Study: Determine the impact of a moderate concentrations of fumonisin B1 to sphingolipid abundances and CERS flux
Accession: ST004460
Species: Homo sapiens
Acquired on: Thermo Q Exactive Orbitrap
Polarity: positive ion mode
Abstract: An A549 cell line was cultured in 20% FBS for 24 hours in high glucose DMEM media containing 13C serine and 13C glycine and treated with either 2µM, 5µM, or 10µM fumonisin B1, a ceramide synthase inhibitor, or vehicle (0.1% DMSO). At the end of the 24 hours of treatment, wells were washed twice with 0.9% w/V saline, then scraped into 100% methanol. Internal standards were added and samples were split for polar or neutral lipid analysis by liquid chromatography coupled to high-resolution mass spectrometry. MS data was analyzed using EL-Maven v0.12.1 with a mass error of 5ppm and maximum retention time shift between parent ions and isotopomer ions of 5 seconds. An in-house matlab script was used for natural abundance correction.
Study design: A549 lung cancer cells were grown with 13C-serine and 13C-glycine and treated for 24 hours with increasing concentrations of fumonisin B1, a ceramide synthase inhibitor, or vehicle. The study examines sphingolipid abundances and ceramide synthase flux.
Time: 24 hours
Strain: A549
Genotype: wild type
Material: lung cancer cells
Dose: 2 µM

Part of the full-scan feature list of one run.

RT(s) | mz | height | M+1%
723 | 1580.201 | 2.2e6 | 104
723 | 1572.195 | 3.1e7 | 106
723 | 798.600 | 1.0e7 | 45
723 | 1620.195 | 3.2e6 | 92
724 | 1488.099 | 4.6e6 | 88
724 | 744.554 | 1.1e8 | 46
724 | 603.535 | 2.3e7 | 40
724 | 1530.147 | 1.4e7 | 99
724 | 792.554 | 1.1e7 | 46
724 | 766.536 | 3.9e6 | 48
724 | 1494.090 | 2.2e6 | 86
724 | 651.534 | 2.0e6 | 55
726 | 1596.195 | 1.1e7 | 104
726 | 810.601 | 1.9e8 | 50
726 | 832.583 | 5.3e6 | 52
726 | 750.591 | 2.1e6 | -
727 | 1514.107 | 8.7e6 | 78
727 | 813.610 | 5.3e6 | -
727 | 1579.151 | 4.5e6 | 127
727 | 1528.129 | 2.4e6 | 108
727 | 1554.147 | 9.6e6 | 100
727 | 1512.098 | 4.6e6 | 117
727 | 1520.099 | 3.2e6 | 58
728 | 768.554 | 1.4e8 | 58
728 | 627.535 | 3.6e7 | 43
728 | 1538.107 | 1.4e7 | 87
728 | 1536.098 | 5.5e6 | 109
729 | 1578.146 | 3.3e6 | -
729 | 718.575 | 3.7e7 | 43
729 | 738.544 | 9.8e6 | 50
729 | 790.536 | 3.9e6 | 63
729 | 758.606 | 2.6e6 | 42
730 | 676.528 | 2.5e6 | 52
730 | 1506.182 | 2.0e6 | 78
731 | 537.536 | 8.9e6 | 28
731 | 824.617 | 5.5e6 | 49
731 | 1560.196 | 2.1e6 | 122
731 | 720.591 | 6.9e7 | 44
731 | 742.573 | 3.0e6 | 58
731 | 494.566 | 2.4e6 | 33
732 | 836.617 | 5.9e7 | 50
732 | 738.625 | 8.5e6 | 49
733 | 774.601 | 1.2e8 | 47
733 | 782.606 | 2.1e6 | -
733 | 779.632 | 1.1e8 | 47
733 | 794.570 | 1.1e7 | 53
733 | 858.599 | 2.1e6 | 68
734 | 737.586 | 1.8e7 | 42
734 | 726.544 | 1.8e7 | 49
734 | 732.554 | 1.1e7 | 46
734 | 796.580 | 7.6e6 | 45
734 | 596.566 | 3.8e6 | 35
734 | 591.535 | 2.6e6 | 47
734 | 778.626 | 4.0e6 | -
735 | 744.591 | 8.0e7 | 47
735 | 820.622 | 3.2e6 | -
735 | 829.648 | 3.5e7 | 53
735 | 809.654 | 2.5e6 | 62
735 | 851.630 | 2.2e6 | 57
736 | 702.544 | 8.7e7 | 45
736 | 724.526 | 7.1e6 | 41
736 | 766.573 | 5.1e6 | 39
736 | 1404.081 | 2.9e6 | 92
736 | 860.296 | 2.8e8 | 34
736 | 540.504 | 8.4e6 | 37
736 | 575.541 | 7.4e6 | 31
736 | 561.524 | 6.7e6 | 38
736 | 1741.568 | 6.2e6 | 70
736 | 580.496 | 2.5e6 | 38
736 | 332.321 | 2.0e6 | 21
736 | 764.560 | 2.0e6 | -
737 | 877.322 | 1.4e8 | 33
737 | 882.278 | 2.1e7 | 31
737 | 1736.612 | 1.5e7 | 69
737 | 1719.586 | 1.3e7 | 63
737 | 920.354 | 1.2e7 | 37
737 | 898.252 | 2.9e6 | 38
737 | 1448.143 | 2.6e6 | 74
738 | 746.606 | 2.5e8 | 48
738 | 768.588 | 1.8e7 | 44
738 | 862.632 | 1.6e7 | 56
738 | 764.640 | 1.2e7 | 46
738 | 758.570 | 7.1e6 | 43
738 | 822.599 | 2.7e6 | 47
738 | 1492.205 | 2.2e6 | 108
739 | 812.617 | 8.8e7 | 51
739 | 800.617 | 3.7e7 | 49
739 | 684.203 | 2.1e7 | 59
740 | 818.606 | 4.8e6 | 52
740 | 704.561 | 2.1e6 | 72
741 | 776.559 | 3.0e7 | 45
741 | 798.541 | 2.1e6 | 48
741 | 759.638 | 8.0e6 | 54
742 | 728.560 | 2.5e7 | 41
742 | 770.606 | 2.1e7 | 50
742 | 874.312 | 4.0e7 | 30
742 | 891.338 | 1.2e7 | 38
742 | 784.583 | 1.1e7 | 42
742 | 685.436 | 9.9e6 | 50
742 | 720.555 | 4.8e6 | 46
742 | 1347.883 | 3.3e6 | 80
742 | 896.293 | 2.2e6 | 36
742 | 740.559 | 1.9e6 | 57
743 | 663.454 | 4.3e8 | 46
743 | 762.601 | 2.0e8 | 45
743 | 680.481 | 7.5e7 | 47
743 | 607.392 | 3.4e7 | 44
743 | 551.329 | 1.1e7 | 32
743 | 495.266 | 6.8e6 | 30
743 | 1425.049 | 3.4e6 | 83
743 | 721.507 | 2.2e6 | 68
743 | 439.203 | 2.2e6 | 30
743 | 1342.929 | 5.3e7 | 92
744 | 794.606 | 1.9e7 | 52
744 | 723.512 | 5.0e6 | 39
744 | 794.710 | 2.9e7 | 49
744 | 611.540 | 7.7e6 | 47
744 | 820.622 | 5.7e6 | 51
744 | 888.648 | 5.4e6 | 61
744 | 1514.153 | 4.1e6 | 95
745 | 752.560 | 1.5e8 | 51
745 | 772.622 | 4.2e7 | 46
745 | 785.654 | 1.6e7 | 48
745 | 774.541 | 8.3e6 | 50
745 | 1504.112 | 7.7e6 | 88
746 | 863.664 | 2.6e6 | 67
746 | 838.633 | 2.3e7 | 51
746 | 581.600 | 1.1e7 | 39
747 | 599.611 | 5.9e6 | 38
747 | 788.335 | 5.7e6 | 35
747 | 515.413 | 5.2e6 | 31
747 | 770.571 | 1.4e7 | 58
747 | 532.440 | 5.3e6 | 36
747 | 1540.170 | 5.2e6 | 94
747 | 629.551 | 3.0e6 | 50
747 | 805.359 | 2.5e6 | 36
747 | 734.606 | 2.5e6 | -
747 | 1451.065 | 2.4e6 | 86
748 | 796.621 | 2.1e7 | 54
748 | 1498.121 | 3.3e6 | 82
749 | 1550.211 | 2.0e6 | 90
749 | 788.617 | 5.7e8 | 50
749 | 746.571 | 1.2e8 | 50
749 | 605.551 | 3.0e7 | 44
749 | 1534.180 | 1.0e7 | 100
749 | 1492.133 | 4.8e6 | 111
750 | 1576.227 | 2.0e7 | 93
750 | 778.576 | 1.0e7 | 44
751 | 768.553 | 6.3e6 | 51
751 | 826.573 | 2.7e6 | 49
751 | 796.586 | 5.5e6 | 56
751 | 758.606 | 2.9e6 | 55
752 | 810.599 | 2.7e7 | 48
753 | 716.560 | 2.9e6 | 43
753 | 549.488 | 2.7e6 | 33
753 | 584.525 | 2.2e6 | 43
754 | 811.670 | 3.7e7 | 54
754 | 822.638 | 5.0e6 | 50
754 | 776.618 | 4.4e6 | 45
754 | 1602.243 | 2.0e6 | 93
754 | 833.651 | 2.7e6 | 59
755 | 772.587 | 1.5e7 | 49
755 | 631.567 | 2.5e6 | 51
756 | 814.633 | 1.0e8 | 51
756 | 760.622 | 4.4e6 | 45
756 | 836.615 | 9.9e6 | 53
757 | 826.632 | 2.9e6 | -
757 | 960.290 | 1.8e7 | 30
757 | 977.317 | 1.4e7 | 33
757 | 864.649 | 9.0e6 | 51
758 | 982.272 | 2.5e6 | 41
758 | 803.665 | 5.8e6 | 61
759 | 754.576 | 1.6e7 | 46
759 | 776.558 | 2.2e6 | -
759 | 773.654 | 3.3e6 | 46
762 | 799.670 | 1.4e7 | 49
762 | 704.560 | 4.5e6 | 39
762 | 782.652 | 2.9e6 | 50
763 | 831.687 | 3.9e6 | 50
763 | 804.592 | 1.9e6 | 52
764 | 798.639 | 4.3e6 | 46
765 | 890.665 | 4.7e6 | 57
767 | 748.623 | 1.8e7 | 44
767 | 770.605 | 2.1e6 | 46
767 | 565.568 | 1.9e7 | 39
767 | 802.634 | 1.0e7 | 48
767 | 587.550 | 3.0e6 | 37
768 | 829.681 | 7.2e6 | 55
768 | 758.223 | 1.9e7 | -
769 | 730.576 | 3.1e7 | 44
769 | 759.224 | 1.5e7 | 74
769 | 522.598 | 3.4e6 | 37
769 | 589.557 | 1.9e6 | 39
769 | 840.649 | 1.2e7 | 51
769 | 752.559 | 5.5e6 | 43
770 | 772.623 | 1.7e7 | 50
770 | 780.592 | 7.7e6 | 50
770 | 794.605 | 2.1e6 | 51
771 | 603.573 | 1.8e7 | 39
771 | 608.528 | 8.8e6 | 37
